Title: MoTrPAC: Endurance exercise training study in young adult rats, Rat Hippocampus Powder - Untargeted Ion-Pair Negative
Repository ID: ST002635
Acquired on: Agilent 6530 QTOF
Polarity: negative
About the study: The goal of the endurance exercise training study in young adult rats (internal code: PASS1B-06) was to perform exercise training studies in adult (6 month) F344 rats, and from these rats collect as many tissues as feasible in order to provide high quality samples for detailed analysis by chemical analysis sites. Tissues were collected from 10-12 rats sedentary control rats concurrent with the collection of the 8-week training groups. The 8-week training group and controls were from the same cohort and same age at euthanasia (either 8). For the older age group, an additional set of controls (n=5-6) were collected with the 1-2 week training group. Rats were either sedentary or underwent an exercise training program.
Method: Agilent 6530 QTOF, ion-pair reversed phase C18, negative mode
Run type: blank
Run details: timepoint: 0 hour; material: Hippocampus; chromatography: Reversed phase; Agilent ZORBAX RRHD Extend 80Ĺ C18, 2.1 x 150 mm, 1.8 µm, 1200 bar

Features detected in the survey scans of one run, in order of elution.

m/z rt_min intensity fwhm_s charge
801.039 12.93 7.7e2 18 -
943.049 12.93 7.0e2 5 -
529.025 12.95 1.3e3 25 -
579.027 12.95 1.3e3 8 -
595.997 12.95 1.1e3 26 -
767.045 12.95 1.1e3 14 -
773.028 12.95 1.1e3 16 -
497.021 12.95 1.0e3 25 -
636.019 12.95 9.9e2 28 -
763.022 12.95 9.7e2 13 -
487.021 12.95 9.7e2 16 -
775.024 12.95 9.4e2 8 -
699.017 12.95 8.3e2 16 -
771.021 12.95 8.0e2 9 -
839.032 12.95 8.0e2 11 -
517.014 12.95 7.7e2 8 -
610.031 12.95 7.2e2 14 -
613.026 12.96 1.4e3 13 -
305.022 12.96 1.4e3 12 -
765.045 12.96 1.4e3 15 -
741.031 12.96 1.3e3 16 -
625.040 12.96 1.3e3 14 -
678.015 12.96 1.2e3 16 -
747.049 12.96 1.1e3 13 -
514.001 12.96 8.8e2 5 -
857.038 12.96 7.4e2 8 -
583.043 12.98 1.6e3 10 -
557.024 12.98 1.3e3 8 -
635.033 12.98 1.0e3 19 -
493.025 12.98 8.8e2 20 -
722.033 12.98 7.6e2 11 -
606.038 12.98 7.2e2 7 -
851.042 12.98 6.8e2 12 -
617.034 13.00 1.5e3 27 -
519.024 13.00 1.2e3 36 -
919.030 13.00 9.6e2 15 -
1108.097 13.00 9.3e2 6 -
843.058 13.00 9.0e2 7 -
477.953 13.00 7.3e2 6 -
423.007 13.00 6.8e2 8 -
428.278 13.01 1.7e3 6 -
555.354 13.01 1.5e3 5 -
611.026 13.01 1.4e3 8 -
779.028 13.01 1.2e3 9 -
565.041 13.01 1.2e3 12 -
733.026 13.01 1.0e3 9 -
791.034 13.03 1.2e3 14 -
599.031 13.03 1.2e3 16 -
667.032 13.03 1.2e3 5 -
601.037 13.03 1.1e3 13 -
654.045 13.03 1.1e3 6 -
632.018 13.03 1.0e3 6 -
938.141 13.03 8.9e2 9 -
681.027 13.05 1.7e3 15 -
563.030 13.05 1.6e3 16 -
581.027 13.05 1.6e3 29 1
819.035 13.05 1.5e3 8 -
609.033 13.05 1.4e3 19 -
743.025 13.05 1.3e3 7 -
591.037 13.05 1.2e3 10 -
549.023 13.05 1.1e3 27 -
799.035 13.05 1.1e3 4 -
515.019 13.05 1.1e3 6 -
513.993 13.05 1.0e3 9 -
644.038 13.05 7.6e2 7 -
627.033 13.06 1.9e3 24 1
677.032 13.06 1.7e3 22 -
571.033 13.06 9.4e2 10 -
855.049 13.06 8.5e2 5 -
790.033 13.06 8.2e2 9 -
487.030 13.06 8.0e2 7 -
911.028 13.06 7.2e2 15 -
679.027 13.08 1.5e3 9 -
669.036 13.08 1.4e3 15 -
781.031 13.08 1.1e3 10 -
343.259 13.08 9.9e2 5 -
985.014 13.08 9.6e2 7 -
694.038 13.08 9.0e2 6 -
973.043 13.08 7.3e2 6 -
738.033 13.08 7.3e2 10 -
655.031 13.10 1.8e3 12 -
143.108 13.10 1.7e3 4 -
511.020 13.10 1.6e3 24 -
505.011 13.10 1.5e3 34 -
795.035 13.10 1.3e3 4 -
939.051 13.10 9.6e2 6 -
588.014 13.10 7.1e2 10 -
731.043 13.11 1.8e3 8 -
639.025 13.11 1.6e3 29 -
883.042 13.11 1.4e3 12 -
542.335 13.11 1.4e3 4 -
841.040 13.11 1.3e3 8 -
865.040 13.11 1.1e3 21 -
531.026 13.11 1.1e3 12 -
495.013 13.11 1.0e3 32 -
614.021 13.11 1.0e3 14 -
564.028 13.11 9.2e2 14 -
662.037 13.11 9.0e2 12 -
161.913 13.11 8.9e2 19 -
648.036 13.11 8.9e2 13 -
824.042 13.11 8.3e2 6 -
551.032 13.13 2.0e3 29 -
641.031 13.13 1.9e3 19 -
647.044 13.13 1.9e3 10 -
667.027 13.13 1.8e3 6 -
653.037 13.13 1.8e3 10 -
251.096 13.13 1.7e3 5 -
385.271 13.13 1.7e3 8 -
599.011 13.13 1.6e3 5 -
695.041 13.13 1.6e3 5 1
573.025 13.13 1.4e3 17 -
589.042 13.13 1.3e3 14 -
676.030 13.13 1.2e3 16 -
547.031 13.13 1.1e3 13 -
517.025 13.13 9.5e2 10 -
594.038 13.13 9.1e2 9 -
514.004 13.13 8.0e2 6 -
820.056 13.13 8.0e2 5 -
637.034 13.15 1.7e3 22 -
597.033 13.15 1.7e3 9 -
605.026 13.15 1.5e3 20 -
559.029 13.15 1.4e3 17 -
815.040 13.15 1.4e3 9 -
779.045 13.15 1.3e3 19 -
719.047 13.15 1.3e3 6 -
873.058 13.15 1.3e3 8 -
879.058 13.15 1.3e3 13 -
813.051 13.15 1.2e3 8 -
903.041 13.15 1.1e3 21 -
935.043 13.15 1.1e3 16 -
523.018 13.15 1.0e3 24 -
871.057 13.15 9.4e2 12 -
752.028 13.15 9.2e2 7 -
503.014 13.15 9.1e2 28 -
604.022 13.15 8.1e2 9 -
392.978 13.15 7.8e2 19 -
657.035 13.16 2.0e3 16 -
601.027 13.16 2.0e3 35 -
595.031 13.16 1.8e3 11 -
697.035 13.16 1.8e3 12 -
537.028 13.16 1.5e3 19 -
579.032 13.16 1.5e3 31 -
603.034 13.16 1.5e3 11 -
690.043 13.16 1.4e3 6 -
861.038 13.16 1.2e3 23 -
535.021 13.16 1.1e3 12 -
933.060 13.16 9.8e2 6 -
513.022 13.16 9.7e2 26 -
521.017 13.16 9.3e2 18 -
899.049 13.16 9.0e2 9 -
644.026 13.16 8.5e2 9 -
919.043 13.16 8.4e2 12 -
670.041 13.16 8.3e2 14 -
395.149 13.16 8.2e2 14 -
957.060 13.16 7.4e2 13 -
429.015 13.16 7.3e2 10 -
611.021 13.18 1.8e3 12 -
811.038 13.18 1.7e3 11 -
460.157 13.18 1.6e3 5 -
833.050 13.18 1.6e3 12 -
851.040 13.18 1.4e3 7 -
596.010 13.18 1.3e3 10 -
658.049 13.18 1.2e3 6 -
611.064 13.18 1.2e3 12 -
621.032 13.18 1.1e3 6 -
913.041 13.18 1.1e3 7 -
463.131 13.18 9.3e2 6 -
683.040 13.20 1.8e3 12 -
721.039 13.20 1.8e3 8 -
623.037 13.20 1.7e3 22 -
699.045 13.20 1.6e3 12 -
715.045 13.20 1.5e3 13 -
565.034 13.20 1.5e3 13 -
823.041 13.20 1.5e3 10 -
819.052 13.20 1.3e3 13 -
873.041 13.20 1.2e3 20 -
501.028 13.20 1.1e3 30 -
652.031 13.20 1.0e3 13 -
730.041 13.20 9.3e2 14 -
714.036 13.20 8.2e2 6 -
818.054 13.20 8.1e2 13 -
626.030 13.20 7.6e2 6 -
894.064 13.20 7.5e2 10 -
959.032 13.20 6.9e2 10 -
661.041 13.21 1.8e3 11 -
707.033 13.21 1.8e3 6 -
847.040 13.21 1.3e3 8 -
567.024 13.21 1.3e3 8 -
742.029 13.21 1.2e3 5 -
853.045 13.21 1.1e3 16 -
927.051 13.21 1.0e3 12 -
951.058 13.21 1.0e3 7 -
654.042 13.21 9.9e2 7 -
778.032 13.21 9.2e2 8 -
584.020 13.21 8.3e2 8 -
557.068 13.21 7.2e2 5 -
735.045 13.23 2.0e3 37 -
837.040 13.23 1.6e3 24 -
905.034 13.23 1.1e3 10 -
678.018 13.23 1.0e3 6 -
